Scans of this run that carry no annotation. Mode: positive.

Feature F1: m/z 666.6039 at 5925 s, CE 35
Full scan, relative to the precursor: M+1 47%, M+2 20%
341.234 [100]
446.440 [48]
648.258 [38]
507.472 [24]
356.306 [24]

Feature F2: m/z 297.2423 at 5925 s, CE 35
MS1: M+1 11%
279.206 [100]
239.109 [27]
197.042 [9]
211.002 [7]
237.197 [7]
105.093 [5]

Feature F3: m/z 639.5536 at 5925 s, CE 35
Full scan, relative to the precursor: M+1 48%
389.359 [100]
621.540 [82]
406.977 [40]
411.262 [37]
371.426 [32]
611.564 [26]
537.491 [23]
409.481 [19]
563.322 [19]
417.327 [13]
359.421 [12]
405.173 [11]
504.380 [11]
578.585 [11]
553.056 [9]
313.052 [8]
317.093 [6]
329.333 [6]
373.021 [5]
465.283 [5]

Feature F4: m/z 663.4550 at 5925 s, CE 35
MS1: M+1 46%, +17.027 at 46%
607.388 [100]
551.350 [69]
495.317 [4]

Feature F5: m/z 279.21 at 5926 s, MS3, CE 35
237.298 [100]
221.277 [74]
243.421 [53]
169.180 [37]
130.852 [30]
261.157 [30]
97.057 [20]
197.041 [18]
195.016 [18]
203.134 [17]
189.169 [16]
95.084 [16]
235.328 [15]
133.043 [15]
110.969 [13]
152.937 [10]
177.081 [9]
251.228 [9]
121.108 [9]
136.973 [8]
218.930 [8]
85.001 [7]
179.052 [7]
125.111 [5]
205.165 [5]
155.197 [5]

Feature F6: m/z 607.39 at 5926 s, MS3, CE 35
551.331 [100]
495.386 [42]

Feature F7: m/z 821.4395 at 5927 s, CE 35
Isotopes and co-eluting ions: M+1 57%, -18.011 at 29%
804.469 [100]
805.234 [63]
700.350 [55]
803.560 [43]
785.370 [36]
701.284 [35]
664.252 [31]
603.743 [28]
699.411 [15]
687.635 [14]
595.438 [13]
489.325 [9]
787.605 [7]
750.721 [7]
478.335 [5]

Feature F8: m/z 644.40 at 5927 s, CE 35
627.181 [100]
523.235 [52]
588.100 [9]
301.164 [8]
419.113 [5]

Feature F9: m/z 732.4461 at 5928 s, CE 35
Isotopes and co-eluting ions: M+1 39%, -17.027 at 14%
611.202 [100]
715.044 [71]
419.186 [34]
715.651 [22]
685.974 [12]
713.657 [6]
700.383 [5]

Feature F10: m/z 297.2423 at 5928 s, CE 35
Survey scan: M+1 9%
279.264 [100]
239.240 [19]
197.074 [12]
221.086 [9]
162.969 [4]

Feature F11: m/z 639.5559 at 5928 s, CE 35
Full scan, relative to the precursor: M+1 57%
621.313 [100]
389.298 [87]
435.185 [36]
531.943 [21]
622.528 [19]
369.261 [17]
383.331 [13]
406.989 [10]

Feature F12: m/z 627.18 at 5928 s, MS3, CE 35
232.419 [100]
523.212 [83]
225.295 [41]
419.217 [37]
329.689 [34]

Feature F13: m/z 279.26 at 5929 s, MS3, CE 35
221.077 [100]
203.023 [35]
243.258 [28]
261.252 [27]
205.162 [25]
237.235 [24]
177.228 [12]
135.088 [12]
154.982 [12]
161.142 [12]
147.047 [12]
162.982 [11]
153.278 [10]
195.137 [10]
132.900 [9]
95.015 [9]
187.110 [9]
189.211 [7]
109.173 [6]
251.120 [5]
96.632 [4]
196.665 [4]

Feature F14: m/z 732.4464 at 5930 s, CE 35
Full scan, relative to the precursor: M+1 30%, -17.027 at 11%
715.124 [100]
611.276 [78]
477.285 [7]
507.115 [6]
588.526 [5]

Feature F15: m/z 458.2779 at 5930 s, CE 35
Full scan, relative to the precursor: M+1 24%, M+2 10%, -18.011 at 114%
440.061 [100]
423.433 [40]
205.083 [29]
427.252 [19]
409.300 [16]
398.482 [15]
130.912 [12]
178.884 [9]
249.989 [8]
404.462 [8]
411.469 [7]
425.481 [7]
175.035 [5]
302.362 [4]

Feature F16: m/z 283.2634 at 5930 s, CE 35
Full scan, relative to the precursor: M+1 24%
265.314 [100]
247.295 [46]
225.135 [28]
135.059 [18]
151.160 [17]
108.965 [16]
95.067 [14]
114.948 [12]
162.974 [11]
199.172 [8]
213.249 [7]
190.966 [7]
223.013 [6]
113.151 [6]
266.305 [6]
96.932 [6]
169.074 [5]
182.895 [5]
120.928 [5]
153.151 [5]
155.019 [4]

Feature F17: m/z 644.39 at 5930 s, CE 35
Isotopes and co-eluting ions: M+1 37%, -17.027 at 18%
627.329 [100]
523.206 [95]
419.494 [16]
626.347 [14]
575.476 [9]
211.103 [8]
386.351 [8]
609.589 [6]
551.202 [5]
603.360 [4]

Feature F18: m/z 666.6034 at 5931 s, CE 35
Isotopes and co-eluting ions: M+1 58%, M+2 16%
649.586 [100]
611.281 [39]
535.929 [24]
297.137 [23]
608.195 [15]
288.970 [13]
639.948 [12]
383.229 [11]
363.205 [9]
605.578 [9]
623.295 [8]
453.550 [8]
635.900 [7]
618.681 [7]
631.855 [6]
573.406 [6]
499.108 [5]
595.055 [5]
422.069 [5]

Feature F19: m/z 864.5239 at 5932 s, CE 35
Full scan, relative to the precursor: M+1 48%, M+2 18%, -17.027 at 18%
847.199 [100]
743.397 [37]
847.801 [11]
803.527 [6]
592.683 [6]
567.128 [6]
329.299 [4]

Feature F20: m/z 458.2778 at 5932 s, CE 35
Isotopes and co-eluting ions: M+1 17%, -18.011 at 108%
441.268 [100]
426.842 [62]
440.467 [56]
154.904 [33]
428.101 [33]
147.126 [31]
157.024 [24]
233.273 [18]
371.085 [17]
422.861 [14]
413.898 [13]
283.221 [11]
391.306 [9]
389.445 [8]
189.108 [6]

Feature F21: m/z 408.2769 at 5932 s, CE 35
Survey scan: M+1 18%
323.364 [100]
341.251 [59]
377.306 [51]
372.326 [48]
199.035 [41]
137.870 [40]
208.969 [23]
310.223 [21]
367.279 [16]
337.191 [15]
273.173 [15]
307.102 [15]
354.993 [9]
215.068 [8]

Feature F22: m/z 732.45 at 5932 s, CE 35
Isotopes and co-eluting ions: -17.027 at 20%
715.202 [100]
611.182 [64]
507.223 [10]
521.265 [5]

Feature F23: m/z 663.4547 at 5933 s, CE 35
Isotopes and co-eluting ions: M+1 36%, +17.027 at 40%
607.290 [100]
551.409 [80]
606.616 [17]
495.424 [11]
550.788 [5]

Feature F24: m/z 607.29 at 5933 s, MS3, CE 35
551.401 [100]
495.355 [16]

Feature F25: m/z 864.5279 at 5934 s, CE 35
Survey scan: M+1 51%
847.278 [100]
743.362 [64]
846.470 [14]
655.224 [12]
477.106 [9]
549.467 [7]
639.258 [6]
352.945 [6]
757.037 [5]
373.302 [5]
742.730 [5]
829.273 [5]

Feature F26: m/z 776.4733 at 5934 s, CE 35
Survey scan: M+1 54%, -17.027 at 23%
655.369 [100]
759.196 [93]
477.221 [17]
507.407 [8]
311.019 [6]
623.154 [5]

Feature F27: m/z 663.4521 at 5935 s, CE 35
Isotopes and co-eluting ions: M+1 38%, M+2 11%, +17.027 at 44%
607.419 [100]
551.355 [44]
435.651 [5]

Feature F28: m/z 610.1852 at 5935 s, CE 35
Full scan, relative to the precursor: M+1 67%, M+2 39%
355.073 [100]
356.169 [24]
267.042 [9]
268.135 [8]
578.056 [7]
371.000 [7]
400.965 [6]
281.338 [6]
507.171 [6]
555.764 [5]
371.994 [5]
282.210 [5]
369.375 [4]

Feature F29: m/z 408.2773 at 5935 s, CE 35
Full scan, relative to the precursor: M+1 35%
236.080 [100]
359.114 [89]
390.256 [45]
341.146 [36]
391.007 [30]
373.176 [25]

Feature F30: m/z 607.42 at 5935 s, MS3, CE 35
551.292 [100]
495.436 [20]

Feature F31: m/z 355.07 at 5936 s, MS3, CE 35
267.017 [100]
338.835 [18]
285.017 [13]

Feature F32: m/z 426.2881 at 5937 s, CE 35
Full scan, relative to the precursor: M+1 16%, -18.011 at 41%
408.273 [100]
280.726 [73]
271.007 [36]
399.424 [34]
341.241 [22]
391.224 [16]
409.463 [16]
338.249 [15]
372.756 [14]
219.206 [10]
383.006 [9]

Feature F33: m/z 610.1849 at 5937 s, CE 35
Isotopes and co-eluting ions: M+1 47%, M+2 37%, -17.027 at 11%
355.087 [100]
267.098 [15]
281.207 [8]
592.460 [5]
370.967 [5]

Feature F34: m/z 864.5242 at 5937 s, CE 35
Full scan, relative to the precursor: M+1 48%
847.382 [100]
655.380 [21]
743.611 [18]
653.102 [14]
743.010 [11]
521.124 [10]
375.131 [10]
311.361 [10]
759.102 [9]
567.586 [9]
829.583 [8]
609.091 [7]
750.811 [7]
763.672 [6]
639.403 [6]
699.393 [6]
582.166 [6]
523.199 [6]
381.386 [5]
754.631 [5]
308.833 [4]
697.705 [4]

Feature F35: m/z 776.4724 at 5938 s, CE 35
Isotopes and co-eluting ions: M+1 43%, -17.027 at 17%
759.307 [100]
655.259 [50]
329.348 [13]
551.116 [10]
477.258 [7]
523.460 [7]
521.163 [6]
271.175 [5]
611.518 [5]
567.301 [5]
548.722 [4]
671.310 [4]
653.165 [4]

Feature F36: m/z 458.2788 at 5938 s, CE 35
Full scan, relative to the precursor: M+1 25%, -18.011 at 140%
440.256 [100]
441.273 [75]
409.338 [54]
423.337 [49]
430.723 [25]
439.469 [23]
364.075 [23]
426.951 [17]
189.928 [16]
152.967 [15]
441.928 [14]
324.372 [9]
176.991 [9]
338.343 [8]
370.341 [8]
241.171 [8]
388.709 [5]
365.265 [5]
178.955 [5]

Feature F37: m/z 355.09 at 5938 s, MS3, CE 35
267.116 [100]
284.947 [7]

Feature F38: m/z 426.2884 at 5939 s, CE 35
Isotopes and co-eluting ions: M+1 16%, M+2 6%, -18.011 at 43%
408.051 [100]
409.374 [18]
332.386 [12]
281.330 [11]
339.010 [9]
156.931 [7]
198.175 [7]
403.038 [7]
359.193 [6]
256.733 [6]
311.732 [6]
367.376 [5]
395.133 [4]
365.345 [4]

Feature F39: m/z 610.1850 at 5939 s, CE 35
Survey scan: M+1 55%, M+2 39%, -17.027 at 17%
355.125 [100]
267.053 [11]
281.157 [10]
591.615 [7]
576.819 [7]
371.091 [5]
592.606 [5]
251.050 [5]

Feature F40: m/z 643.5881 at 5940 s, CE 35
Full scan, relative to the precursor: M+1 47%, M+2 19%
355.322 [100]
625.316 [81]
309.214 [47]
626.439 [45]
570.276 [45]
317.921 [39]
393.287 [34]
487.714 [33]
234.733 [33]
612.363 [25]
293.766 [24]
614.278 [24]
401.408 [23]
387.359 [22]
608.398 [22]
349.400 [21]
353.170 [19]
508.244 [16]
581.311 [10]
593.548 [10]
209.072 [10]
463.238 [9]
554.365 [9]
372.027 [8]
419.923 [7]
492.454 [6]
573.439 [5]

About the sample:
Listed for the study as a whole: food metagenome, blank sample
Mass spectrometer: LTQ-FT (Thermo Fisher Scientific)
This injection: organism: food metagenome; food: Liquid milk
Project: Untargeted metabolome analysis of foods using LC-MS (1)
